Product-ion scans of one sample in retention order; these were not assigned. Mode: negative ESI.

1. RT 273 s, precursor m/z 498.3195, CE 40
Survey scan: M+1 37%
1) [119.9399, 44]
2) [119.9655, 6]
3) [143.1147, 9]
4) [145.0105, 100]
5) [145.0340, 6]
6) [182.9997, 45]
7) [208.8302, 9]
8) [216.0058, 100]
9) [217.0692, 7]
10) [229.0525, 9]
11) [247.0006, 33]
12) [250.9741, 5]
13) [255.0058, 50]
14) [255.1775, 7]
15) [261.8181, 9]
16) [268.0151, 38]
17) [271.0450, 8]
18) [277.9913, 56]
19) [282.3294, 23]
20) [288.9911, 17]
21) [294.2273, 9]
22) [305.9469, 7]
23) [347.8466, 5]
24) [357.3977, 6]
25) [366.0133, 9]
26) [372.0150, 6]
27) [372.8035, 18]
28) [381.9833, 56]
29) [383.1778, 9]
30) [407.0940, 7]
31) [419.6547, 6]
32) [482.1782, 10]
33) [486.4476, 6]
34) [488.7968, 6]
35) [490.1997, 14]
36) [495.8476, 8]

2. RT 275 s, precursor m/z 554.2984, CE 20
1) [123.0736, 19]
2) [126.9994, 33]
3) [136.0271, 16]
4) [175.0052, 16]
5) [225.0715, 40]
6) [227.0335, 48]
7) [242.9883, 11]
8) [246.9831, 27]
9) [262.9958, 63]
10) [269.2097, 44]
11) [269.2362, 100]
12) [286.3315, 9]
13) [287.9888, 63]
14) [294.0042, 27]
15) [300.0334, 13]
16) [312.0000, 87]
17) [329.2487, 87]
18) [329.3026, 8]
19) [331.0019, 16]
20) [331.0377, 33]
21) [343.0114, 38]
22) [360.0316, 13]
23) [385.0097, 23]
24) [390.9778, 73]
25) [406.0106, 32]
26) [413.9551, 28]
27) [420.0136, 38]
28) [429.4112, 9]
29) [434.0058, 30]
30) [447.9883, 30]
31) [454.4041, 10]
32) [469.0607, 14]
33) [474.9966, 42]
34) [483.2935, 8]
35) [490.9591, 28]
36) [537.0752, 9]

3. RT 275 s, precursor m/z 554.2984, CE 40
1) [110.9884, 76]
2) [111.0150, 6]
3) [161.1599, 5]
4) [169.0079, 6]
5) [169.1572, 8]
6) [169.1842, 8]
7) [189.1166, 19]
8) [196.1417, 10]
9) [213.1443, 32]
10) [222.1803, 8]
11) [227.2670, 6]
12) [242.8399, 6]
13) [258.2021, 5]
14) [263.7521, 5]
15) [274.2831, 43]
16) [285.2572, 6]
17) [291.9832, 5]
18) [294.0067, 4]
19) [303.8101, 8]
20) [325.0014, 13]
21) [338.9835, 31]
22) [340.9821, 80]
23) [360.9569, 18]
24) [368.9719, 100]
25) [370.7113, 5]
26) [390.9756, 11]
27) [391.0186, 19]
28) [408.9871, 24]
29) [423.1018, 9]
30) [429.4689, 8]
31) [437.9765, 4]
32) [450.7946, 9]
33) [504.6727, 9]
34) [534.3870, 7]
35) [538.0828, 5]
36) [544.2944, 4]

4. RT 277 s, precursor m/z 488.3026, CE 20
1) [140.0085, 6]
2) [141.0190, 24]
3) [166.1769, 3]
4) [166.9980, 15]
5) [167.8799, 2]
6) [196.0369, 38]
7) [196.9805, 5]
8) [208.9810, 3]
9) [238.9875, 20]
10) [241.0058, 2]
11) [271.0337, 4]
12) [291.2337, 100]
13) [303.0790, 23]
14) [312.2676, 5]
15) [312.3349, 2]
16) [320.9954, 15]
17) [322.9750, 14]
18) [325.0137, 6]
19) [333.9307, 2]
20) [348.9934, 8]
21) [361.3654, 2]
22) [369.6920, 11]
23) [382.9532, 2]
24) [410.0196, 5]
25) [410.0420, 15]
26) [430.9776, 5]
27) [484.3029, 2]

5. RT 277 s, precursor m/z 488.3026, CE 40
1) [116.0004, 18]
2) [143.9803, 56]
3) [152.9784, 90]
4) [153.0003, 51]
5) [173.1017, 100]
6) [190.0645, 6]
7) [208.0412, 28]
8) [214.9890, 76]
9) [223.2231, 9]
10) [226.0099, 42]
11) [228.9157, 20]
12) [229.2840, 10]
13) [234.0000, 57]
14) [241.1255, 7]
15) [275.9904, 23]
16) [278.9909, 86]
17) [288.9850, 13]
18) [291.2291, 51]
19) [292.2448, 17]
20) [294.2452, 51]
21) [296.7433, 9]
22) [311.0826, 9]
23) [312.2561, 28]
24) [316.9814, 45]
25) [323.6839, 69]
26) [342.2603, 8]
27) [348.1635, 8]
28) [360.1306, 7]
29) [361.8150, 7]
30) [379.8367, 9]
31) [401.4249, 7]
32) [433.0862, 14]
33) [440.3079, 9]
34) [461.2405, 16]
35) [466.8443, 46]
36) [466.8726, 16]

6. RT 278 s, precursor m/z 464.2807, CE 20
1) [101.0054, 9]
2) [102.0643, 2]
3) [134.9858, 20]
4) [170.9305, 10]
5) [172.1456, 4]
6) [214.0474, 3]
7) [242.0063, 4]
8) [267.2301, 100]
9) [297.8043, 3]
10) [298.9987, 8]
11) [300.6737, 4]
12) [300.9908, 8]
13) [301.0108, 4]
14) [302.7807, 2]
15) [321.7316, 2]
16) [341.0185, 14]
17) [348.0273, 3]
18) [418.3347, 6]

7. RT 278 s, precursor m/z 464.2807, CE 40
1) [122.0075, 4]
2) [130.0599, 78]
3) [135.0176, 8]
4) [152.9897, 69]
5) [160.9481, 8]
6) [163.8812, 6]
7) [169.0043, 61]
8) [174.1356, 5]
9) [178.9869, 53]
10) [182.9863, 37]
11) [192.0396, 6]
12) [200.1206, 16]
13) [217.8793, 5]
14) [228.9902, 100]
15) [229.0054, 81]
16) [232.7930, 4]
17) [250.8364, 15]
18) [252.9941, 56]
19) [259.0634, 4]
20) [265.0458, 8]
21) [270.1873, 9]
22) [277.0596, 4]
23) [278.9905, 93]
24) [279.8560, 11]
25) [285.7961, 7]
26) [309.7472, 6]
27) [321.0958, 7]
28) [328.6909, 6]
29) [329.7021, 5]
30) [353.0893, 4]
31) [357.0560, 16]
32) [360.6785, 4]
33) [364.7838, 6]
34) [373.8436, 6]
35) [435.2522, 4]
36) [441.0430, 5]

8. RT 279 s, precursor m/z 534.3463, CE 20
1) [101.0245, 22]
2) [102.9306, 12]
3) [105.9064, 7]
4) [113.0247, 100]
5) [117.0888, 6]
6) [119.0335, 34]
7) [131.0363, 38]
8) [146.9839, 35]
9) [186.9851, 26]
10) [235.9920, 10]
11) [250.0136, 34]
12) [254.9888, 16]
13) [307.2663, 31]
14) [308.2514, 18]
15) [308.2879, 6]
16) [326.2290, 13]
17) [326.2725, 58]
18) [327.0031, 28]
19) [327.2658, 61]
20) [337.2745, 12]
21) [340.9853, 22]
22) [343.0198, 20]
23) [348.0149, 10]
24) [364.0944, 49]
25) [387.0014, 17]
26) [398.0366, 39]
27) [400.4851, 5]
28) [421.0298, 31]
29) [460.3299, 24]
30) [487.2503, 10]
31) [488.1573, 23]
32) [488.3239, 40]
33) [488.3625, 26]
34) [512.3094, 5]
35) [523.1470, 8]
36) [528.0325, 8]

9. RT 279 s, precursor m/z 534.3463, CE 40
1) [111.0664, 23]
2) [144.0797, 61]
3) [152.9937, 68]
4) [175.0012, 100]
5) [175.0543, 7]
6) [177.0905, 35]
7) [193.0063, 69]
8) [212.9944, 74]
9) [241.0060, 81]
10) [242.9866, 32]
11) [245.7962, 8]
12) [247.9156, 26]
13) [272.9727, 27]
14) [282.2586, 23]
15) [283.1459, 23]
16) [284.0122, 26]
17) [289.9925, 16]
18) [298.0093, 39]
19) [304.9770, 88]
20) [310.9926, 25]
21) [312.9876, 33]
22) [313.9960, 9]
23) [321.0086, 23]
24) [327.0621, 31]
25) [330.2749, 8]
26) [330.9896, 57]
27) [332.9931, 50]
28) [357.9830, 24]
29) [366.0349, 20]
30) [380.9825, 45]
31) [390.9762, 39]
32) [394.9961, 63]
33) [419.0083, 19]
34) [462.9146, 9]
35) [488.7101, 10]
36) [500.3878, 16]

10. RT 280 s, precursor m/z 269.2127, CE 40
1) [108.8642, 6]
2) [110.9747, 3]
3) [116.9943, 77]
4) [117.9482, 8]
5) [124.9319, 6]
6) [135.9964, 100]
7) [136.0207, 14]
8) [136.9636, 9]
9) [150.8779, 9]
10) [153.1325, 8]
11) [153.8475, 5]
12) [155.0184, 9]
13) [162.9214, 13]
14) [163.8323, 3]
15) [167.7988, 4]
16) [167.8213, 2]
17) [181.2070, 17]
18) [182.1677, 5]
19) [187.8946, 4]
20) [191.0034, 4]
21) [195.8257, 12]
22) [196.8164, 6]
23) [198.8783, 11]
24) [202.9133, 3]
25) [205.9111, 5]
26) [219.9065, 70]
27) [219.9472, 4]
28) [226.9002, 6]
29) [228.9052, 4]
30) [235.0689, 4]
31) [240.1170, 4]
32) [242.0443, 3]
33) [250.1155, 3]
34) [250.8144, 4]
35) [253.8630, 4]
36) [254.0680, 4]

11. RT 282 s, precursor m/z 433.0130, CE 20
1) [117.0009, 41]
2) [118.1333, 3]
3) [122.0651, 3]
4) [135.0304, 100]
5) [135.0425, 63]
6) [135.0903, 3]
7) [172.9865, 40]
8) [190.9949, 28]
9) [193.0961, 5]
10) [194.0830, 2]
11) [196.1080, 3]
12) [217.9921, 33]
13) [222.9953, 14]
14) [225.2274, 3]
15) [229.0088, 42]
16) [237.1738, 4]
17) [245.8998, 2]
18) [253.7135, 2]
19) [257.0146, 23]
20) [266.9932, 19]
21) [268.9787, 26]
22) [272.9891, 9]
23) [283.8037, 2]
24) [285.0340, 9]
25) [288.9846, 18]
26) [289.0273, 16]
27) [289.0578, 2]
28) [296.9961, 18]
29) [301.1314, 3]
30) [348.0276, 24]
31) [354.2040, 2]
32) [364.9299, 3]
33) [365.0096, 5]
34) [383.7973, 2]
35) [388.2510, 3]
36) [394.0544, 3]

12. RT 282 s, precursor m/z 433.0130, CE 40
1) [102.0874, 3]
2) [110.0756, 3]
3) [126.8316, 3]
4) [128.8482, 5]
5) [131.0112, 29]
6) [135.0305, 100]
7) [135.0701, 3]
8) [141.0499, 3]
9) [147.0799, 6]
10) [152.8100, 4]
11) [180.9896, 51]
12) [184.0173, 17]
13) [186.7954, 3]
14) [189.0051, 54]
15) [200.9947, 35]
16) [213.1328, 3]
17) [221.0362, 30]
18) [229.0060, 23]
19) [229.0367, 4]
20) [231.9133, 9]
21) [234.7438, 4]
22) [257.0002, 26]
23) [258.2245, 7]
24) [268.9828, 6]
25) [274.9469, 5]
26) [281.1428, 5]
27) [288.1286, 3]
28) [299.9983, 3]
29) [329.3720, 4]
30) [344.9218, 4]
31) [354.3676, 4]
32) [357.1874, 3]
33) [357.7725, 3]
34) [364.9100, 3]
35) [369.3332, 3]
36) [385.3928, 4]

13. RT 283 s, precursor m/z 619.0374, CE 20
1) [127.0233, 45]
2) [143.0731, 46]
3) [183.1015, 48]
4) [186.9805, 35]
5) [199.0026, 41]
6) [213.0025, 27]
7) [248.9920, 20]
8) [258.9856, 47]
9) [294.9870, 49]
10) [303.2220, 22]
11) [308.9721, 22]
12) [317.0035, 35]
13) [331.0331, 70]
14) [340.9778, 40]
15) [367.0258, 35]
16) [371.0440, 79]
17) [393.0040, 65]
18) [397.0083, 100]
19) [406.9746, 21]
20) [411.0263, 22]
21) [414.9744, 25]
22) [428.0515, 41]
23) [428.9930, 49]
24) [432.9889, 77]
25) [434.9830, 39]
26) [476.0281, 17]
27) [488.9960, 27]
28) [493.0366, 85]
29) [503.7065, 25]
30) [512.6976, 21]
31) [514.9910, 60]
32) [519.0045, 30]
33) [533.9792, 24]
34) [559.0278, 54]
35) [572.3500, 74]
36) [599.0599, 34]

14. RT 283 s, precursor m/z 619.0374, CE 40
1) [102.1162, 8]
2) [115.0069, 9]
3) [139.0741, 54]
4) [175.0589, 8]
5) [187.0173, 26]
6) [193.0116, 37]
7) [196.9987, 87]
8) [218.9751, 35]
9) [258.9940, 31]
10) [271.0126, 37]
11) [272.9802, 17]
12) [273.0063, 12]
13) [277.2463, 32]
14) [286.9811, 34]
15) [291.1945, 31]
16) [294.9826, 46]
17) [300.0000, 54]
18) [306.2530, 49]
19) [335.2025, 10]
20) [335.3180, 30]
21) [336.9599, 39]
22) [347.0087, 100]
23) [356.9883, 27]
24) [360.9954, 68]
25) [375.0056, 21]
26) [378.1852, 8]
27) [388.9907, 23]
28) [390.9757, 71]
29) [395.0074, 16]
30) [403.0019, 25]
31) [421.0080, 33]
32) [440.4976, 8]
33) [451.2303, 13]
34) [495.0366, 11]
35) [523.9664, 11]
36) [595.9490, 7]

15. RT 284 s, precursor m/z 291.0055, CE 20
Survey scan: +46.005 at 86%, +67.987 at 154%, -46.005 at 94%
1) [113.1498, 8]
2) [113.9055, 11]
3) [116.8519, 11]
4) [138.9819, 100]
5) [142.1674, 23]
6) [159.0834, 8]
7) [161.9686, 22]
8) [162.8237, 7]
9) [173.0271, 9]
10) [174.7928, 8]
11) [176.8529, 7]
12) [180.8047, 8]
13) [182.1724, 7]
14) [186.9944, 73]
15) [193.0122, 56]
16) [193.9812, 8]
17) [198.2071, 15]
18) [200.8147, 6]
19) [202.1323, 12]
20) [202.9884, 81]
21) [215.1872, 7]
22) [220.1225, 18]
23) [227.8963, 16]
24) [229.8530, 16]
25) [235.1542, 11]
26) [242.9375, 10]
27) [243.0838, 11]
28) [248.1839, 11]
29) [249.8188, 10]
30) [251.0241, 7]
31) [257.9062, 13]
32) [268.2591, 8]
33) [271.9919, 59]
34) [286.9425, 7]
35) [287.3442, 11]
36) [289.0914, 12]

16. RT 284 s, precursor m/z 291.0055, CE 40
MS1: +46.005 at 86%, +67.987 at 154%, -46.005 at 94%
1) [102.8976, 11]
2) [107.0077, 4]
3) [108.8534, 5]
4) [126.8512, 6]
5) [127.1607, 13]
6) [129.0732, 5]
7) [138.8417, 9]
8) [147.0336, 4]
9) [156.9905, 67]
10) [159.8429, 5]
11) [168.8091, 5]
12) [169.1390, 5]
13) [179.0094, 9]
14) [189.1358, 6]
15) [202.9939, 55]
16) [203.0239, 100]
17) [203.0736, 4]
18) [204.2087, 8]
19) [206.1360, 5]
20) [208.9408, 8]
21) [211.1777, 5]
22) [214.1783, 4]
23) [232.8832, 6]
24) [242.0333, 8]
25) [244.2126, 6]
26) [247.7514, 5]
27) [255.2331, 4]
28) [267.8664, 4]
29) [272.7708, 10]
30) [275.0148, 6]
31) [277.2159, 14]
32) [281.6923, 7]
33) [281.7377, 3]
34) [281.8778, 5]
35) [285.1561, 4]
36) [286.3256, 5]

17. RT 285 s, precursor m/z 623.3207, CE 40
1) [127.9928, 12]
2) [130.9929, 13]
3) [152.9945, 93]
4) [153.9988, 26]
5) [154.9929, 12]
6) [192.9830, 26]
7) [221.0070, 17]
8) [224.0035, 16]
9) [231.0040, 23]
10) [241.0098, 61]
11) [241.2170, 25]
12) [243.0000, 15]
13) [288.9884, 15]
14) [289.9730, 11]
15) [306.2520, 37]
16) [307.2658, 100]
17) [308.2650, 20]
18) [313.2269, 15]
19) [314.9888, 17]
20) [315.0508, 28]
21) [323.0013, 11]
22) [323.0179, 12]
23) [365.0002, 21]
24) [368.9747, 16]
25) [374.9869, 13]
26) [392.0006, 16]
27) [392.9761, 13]
28) [399.0070, 18]
29) [402.9723, 14]
30) [410.9760, 15]
31) [414.9765, 20]
32) [415.0028, 12]
33) [423.0118, 9]
34) [444.0362, 11]
35) [542.0198, 15]
36) [579.4930, 32]

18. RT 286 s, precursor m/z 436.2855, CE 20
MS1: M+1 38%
1) [114.8984, 2]
2) [122.9001, 2]
3) [140.0118, 2]
4) [194.1602, 2]
5) [197.8842, 2]
6) [203.0124, 15]
7) [218.0743, 2]
8) [222.9842, 2]
9) [224.1435, 2]
10) [226.0549, 33]
11) [248.9907, 18]
12) [253.3031, 3]
13) [255.8500, 2]
14) [270.9830, 17]
15) [271.1768, 2]
16) [272.9910, 25]
17) [286.0146, 26]
18) [286.9849, 13]
19) [290.9869, 16]
20) [293.0067, 27]
21) [304.9657, 9]
22) [306.7928, 2]
23) [316.9790, 15]
24) [317.9223, 3]
25) [332.9856, 16]
26) [333.0555, 2]
27) [335.9859, 2]
28) [340.0576, 2]
29) [348.6992, 20]
30) [352.9227, 2]
31) [354.1067, 5]
32) [366.9917, 4]
33) [375.2293, 15]
34) [376.2274, 12]
35) [413.0714, 2]
36) [436.2827, 100]

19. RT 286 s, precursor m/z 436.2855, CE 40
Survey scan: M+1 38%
1) [118.8447, 8]
2) [140.0076, 34]
3) [143.0106, 100]
4) [205.0066, 97]
5) [209.0413, 6]
6) [210.0378, 7]
7) [226.9212, 5]
8) [239.2450, 6]
9) [243.0018, 54]
10) [244.9818, 99]
11) [246.8930, 11]
12) [250.2861, 9]
13) [252.9925, 79]
14) [253.0312, 7]
15) [263.0086, 38]
16) [270.9021, 31]
17) [273.0982, 7]
18) [286.9904, 56]
19) [287.0192, 9]
20) [306.2449, 7]
21) [331.7361, 5]
22) [334.3692, 8]
23) [374.1877, 37]
24) [375.2166, 58]
25) [382.0492, 32]
26) [384.7447, 6]
27) [387.7990, 9]
28) [400.8817, 7]
29) [405.1532, 8]
30) [407.1361, 6]
31) [408.0488, 12]
32) [411.9133, 5]
33) [412.0968, 8]
34) [415.8621, 18]
35) [422.3870, 7]
36) [428.1729, 5]

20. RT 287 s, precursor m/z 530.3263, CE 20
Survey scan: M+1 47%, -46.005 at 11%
1) [131.0712, 87]
2) [190.0112, 62]
3) [200.8289, 8]
4) [220.1792, 10]
5) [225.0137, 56]
6) [225.8592, 9]
7) [236.9072, 41]
8) [268.7092, 9]
9) [282.9830, 9]
10) [285.2265, 9]
11) [287.0031, 57]
12) [287.0664, 71]
13) [303.3497, 10]
14) [305.2480, 100]
15) [306.9890, 9]
16) [318.0072, 55]
17) [319.9777, 21]
18) [346.9950, 57]
19) [366.9903, 54]
20) [373.8234, 11]
21) [380.9781, 30]
22) [381.9130, 14]
23) [389.9998, 33]
24) [403.1054, 16]
25) [406.0015, 71]
26) [408.6666, 21]
27) [409.9979, 32]
28) [414.4362, 9]
29) [424.1895, 8]
30) [432.9777, 42]
31) [437.7146, 13]
32) [441.1692, 9]
33) [451.2163, 39]
34) [467.3729, 42]
35) [480.3098, 12]
36) [491.7351, 27]

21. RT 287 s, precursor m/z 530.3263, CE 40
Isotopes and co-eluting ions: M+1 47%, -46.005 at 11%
1) [111.0960, 19]
2) [112.1388, 7]
3) [119.9578, 13]
4) [121.9768, 6]
5) [156.9908, 38]
6) [179.0140, 59]
7) [179.0420, 7]
8) [200.1797, 27]
9) [233.2389, 7]
10) [258.1686, 7]
11) [265.9522, 8]
12) [272.9979, 72]
13) [276.9859, 57]
14) [277.9984, 100]
15) [279.9852, 68]
16) [280.0072, 15]
17) [288.1232, 6]
18) [317.9833, 92]
19) [318.0174, 9]
20) [323.6864, 10]
21) [327.1170, 8]
22) [334.0020, 47]
23) [342.9744, 59]
24) [348.9767, 33]
25) [360.3088, 15]
26) [360.7841, 13]
27) [371.3538, 6]
28) [389.7188, 32]
29) [402.9786, 31]
30) [426.7497, 14]
31) [480.4906, 6]
32) [490.7204, 6]
33) [494.5865, 6]
34) [499.9524, 5]
35) [519.8442, 7]
36) [521.1292, 13]

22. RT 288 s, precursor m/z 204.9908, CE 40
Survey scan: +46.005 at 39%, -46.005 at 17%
1) [101.0404, 15]
2) [102.9787, 20]
3) [104.1002, 19]
4) [108.0025, 30]
5) [108.0712, 12]
6) [113.9691, 31]
7) [115.8731, 15]
8) [117.9974, 15]
9) [121.0693, 100]
10) [128.1388, 39]
11) [129.8960, 12]
12) [129.9117, 17]
13) [130.9602, 34]
14) [131.1154, 17]
15) [133.8807, 17]
16) [134.1423, 17]
17) [137.9987, 20]
18) [145.8387, 12]
19) [152.1960, 12]
20) [159.1536, 27]
21) [159.8517, 12]
22) [159.8781, 17]
23) [165.1477, 44]
24) [172.0217, 17]
25) [172.1136, 17]
26) [180.1760, 67]
27) [182.2334, 22]
28) [193.0043, 12]
29) [198.9276, 18]

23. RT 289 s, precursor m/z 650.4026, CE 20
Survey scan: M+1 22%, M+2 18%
1) [125.0942, 7]
2) [141.0527, 12]
3) [168.0468, 16]
4) [169.0736, 9]
5) [171.0716, 17]
6) [201.1133, 100]
7) [202.1163, 9]
8) [231.0265, 23]
9) [241.2167, 54]
10) [259.1543, 9]
11) [283.0580, 18]
12) [285.9914, 17]
13) [345.0001, 22]
14) [356.9927, 9]
15) [359.9923, 23]
16) [360.9897, 13]
17) [391.9110, 6]
18) [418.9694, 24]
19) [426.9724, 7]
20) [436.9883, 8]
21) [446.9665, 8]
22) [460.7834, 7]
23) [467.0013, 24]
24) [475.0145, 9]
25) [485.9863, 23]
26) [486.9815, 7]
27) [487.9975, 14]
28) [490.0316, 7]
29) [490.9746, 12]
30) [501.0509, 15]
31) [505.9878, 14]
32) [507.0428, 7]
33) [544.3847, 22]
34) [571.0416, 10]
35) [611.0170, 7]
36) [650.4007, 47]

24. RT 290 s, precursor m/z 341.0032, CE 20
1) [104.0582, 4]
2) [106.9939, 32]
3) [119.0469, 37]
4) [120.0645, 4]
5) [124.0439, 6]
6) [132.9932, 6]
7) [142.9971, 69]
8) [164.9910, 38]
9) [169.0757, 4]
10) [169.1481, 4]
11) [169.1752, 5]
12) [177.0934, 4]
13) [182.8394, 4]
14) [183.0088, 23]
15) [188.0138, 4]
16) [196.0398, 4]
17) [210.0579, 7]
18) [211.0424, 37]
19) [216.2504, 7]
20) [216.7568, 4]
21) [219.8956, 5]
22) [225.0448, 5]
23) [228.1990, 16]
24) [229.9275, 9]
25) [232.9904, 31]
26) [251.2336, 51]
27) [255.2886, 4]
28) [260.2677, 5]
29) [260.9980, 29]
30) [292.2566, 5]
31) [294.9792, 5]
32) [301.0289, 5]
33) [323.2237, 15]
34) [323.2495, 100]
35) [336.2888, 5]
36) [337.7729, 4]

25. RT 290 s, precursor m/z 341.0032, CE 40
1) [105.0815, 3]
2) [112.0615, 6]
3) [114.9767, 3]
4) [116.9046, 3]
5) [128.9931, 22]
6) [130.8289, 8]
7) [140.9964, 32]
8) [141.0092, 40]
9) [152.1188, 5]
10) [157.8448, 5]
11) [160.1288, 3]
12) [171.8752, 4]
13) [175.1463, 4]
14) [183.0141, 30]
15) [184.0137, 100]
16) [185.0091, 78]
17) [191.0051, 3]
18) [216.9867, 28]
19) [231.1409, 5]
20) [242.2281, 4]
21) [242.7478, 3]
22) [244.7947, 4]
23) [264.1353, 3]
24) [267.0190, 3]
25) [274.1276, 3]
26) [275.9845, 7]
27) [277.7898, 3]
28) [295.9892, 5]
29) [301.7951, 5]
30) [305.1393, 18]
31) [320.1880, 2]
32) [321.6584, 5]
33) [322.2931, 3]
34) [323.1081, 14]
35) [324.0678, 3]
36) [332.1629, 4]

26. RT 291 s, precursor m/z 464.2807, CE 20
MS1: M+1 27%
1) [113.8873, 3]
2) [125.9264, 2]
3) [141.1054, 2]
4) [146.0404, 9]
5) [196.0365, 23]
6) [206.9808, 7]
7) [220.1999, 2]
8) [228.8999, 2]
9) [244.2022, 11]
10) [267.2334, 100]
11) [267.2977, 2]
12) [267.7303, 2]
13) [267.8550, 4]
14) [267.8891, 4]
15) [284.1768, 5]
16) [295.0005, 24]
17) [308.0153, 11]
18) [318.7700, 3]
19) [342.9231, 2]
20) [353.0468, 3]
21) [378.8075, 2]
22) [441.7170, 3]
23) [443.9779, 7]
24) [445.0191, 8]
25) [450.0661, 3]
26) [453.8781, 2]

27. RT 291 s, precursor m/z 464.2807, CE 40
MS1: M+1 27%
1) [108.8606, 11]
2) [152.0117, 19]
3) [154.9924, 30]
4) [163.0975, 20]
5) [163.1299, 14]
6) [167.0610, 6]
7) [187.1281, 5]
8) [187.9884, 30]
9) [205.0579, 5]
10) [234.0054, 43]
11) [241.2116, 10]
12) [248.2004, 7]
13) [250.9906, 27]
14) [252.9845, 38]
15) [253.0073, 52]
16) [265.9871, 49]
17) [267.2336, 100]
18) [283.1400, 6]
19) [289.7716, 5]
20) [291.7576, 7]
21) [297.1196, 9]
22) [303.1801, 5]
23) [306.9745, 30]
24) [309.0016, 37]
25) [309.0501, 8]
26) [314.9873, 57]
27) [340.7636, 21]
28) [361.7621, 7]
29) [382.3485, 55]
30) [402.1288, 6]
31) [405.1532, 5]
32) [420.7166, 12]
33) [424.1321, 5]
34) [433.2598, 6]
35) [460.3151, 5]
36) [461.7783, 6]

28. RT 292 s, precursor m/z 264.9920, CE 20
1) [100.0017, 13]
2) [103.9956, 5]
3) [104.1108, 7]
4) [105.8993, 8]
5) [106.9043, 6]
6) [111.9254, 10]
7) [113.9798, 5]
8) [116.9982, 80]
9) [119.0988, 31]
10) [124.0669, 6]
11) [125.0952, 8]
12) [130.0824, 6]
13) [140.0035, 6]
14) [140.9925, 33]
15) [143.1515, 8]
16) [143.8831, 7]
17) [158.1507, 6]
18) [169.9675, 6]
19) [173.0406, 5]
20) [184.0260, 10]
21) [187.8903, 6]
22) [191.1204, 6]
23) [194.8927, 9]
24) [199.8797, 5]
25) [207.9068, 18]
26) [216.9884, 100]
27) [221.8694, 9]
28) [222.2113, 12]
29) [224.8357, 7]
30) [234.0678, 9]
31) [249.2154, 14]
32) [250.0150, 8]
33) [252.2701, 7]
34) [255.8345, 5]
35) [261.1378, 7]
36) [263.0854, 4]

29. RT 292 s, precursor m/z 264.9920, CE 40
1) [101.0859, 13]
2) [102.1372, 15]
3) [103.9158, 100]
4) [105.9887, 32]
5) [112.0394, 21]
6) [112.9167, 17]
7) [121.1220, 15]
8) [130.9668, 9]
9) [138.9359, 17]
10) [145.1468, 15]
11) [146.0151, 17]
12) [149.1023, 28]
13) [149.8206, 11]
14) [152.9089, 9]
15) [172.8305, 11]
16) [173.9704, 15]
17) [178.9675, 11]
18) [183.8656, 17]
19) [183.9316, 40]
20) [186.0500, 9]
21) [189.0162, 17]
22) [192.0107, 30]
23) [194.1169, 11]
24) [195.7673, 11]
25) [200.2540, 26]
26) [207.8767, 19]
27) [211.7999, 19]
28) [215.2342, 13]
29) [216.9821, 12]
30) [218.2181, 30]
31) [229.9004, 32]
32) [230.0639, 11]
33) [236.9169, 13]
34) [251.9610, 21]
35) [261.0873, 19]
36) [262.8993, 19]

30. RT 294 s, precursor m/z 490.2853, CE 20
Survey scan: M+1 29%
1) [101.9299, 4]
2) [142.9937, 41]
3) [170.2124, 17]
4) [182.0363, 4]
5) [202.0977, 6]
6) [236.7551, 11]
7) [268.9467, 6]
8) [283.1068, 76]
9) [284.1128, 100]
10) [284.1706, 5]
11) [285.7032, 5]
12) [285.9434, 10]
13) [293.2486, 13]
14) [295.0389, 6]
15) [296.0430, 11]
16) [302.9839, 23]
17) [303.2467, 4]
18) [309.3488, 4]
19) [317.8742, 18]
20) [330.9926, 59]
21) [340.9815, 9]
22) [363.0214, 21]
23) [366.9803, 7]
24) [379.0781, 6]
25) [397.8179, 4]
26) [404.0763, 6]
27) [407.1782, 4]
28) [410.9901, 5]
29) [415.1089, 6]
30) [423.8173, 6]
31) [430.4854, 4]
32) [431.0126, 39]
33) [450.0055, 34]
34) [450.0346, 13]
35) [460.1361, 5]
36) [470.0091, 22]

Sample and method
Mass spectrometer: Agilent 6560 Ion Mobility
Method: negative mode, DDA, reversed phase lipidomics
Run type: pooled QC
This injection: material: Kidney; chromatography: Reversed phase; Thermo Hypersil GOLD aQ (100 x 2.1mm,1.9um)
Study: Hypertonic stress promotes intracellular lipid accumulation via glutamine anaplerosis
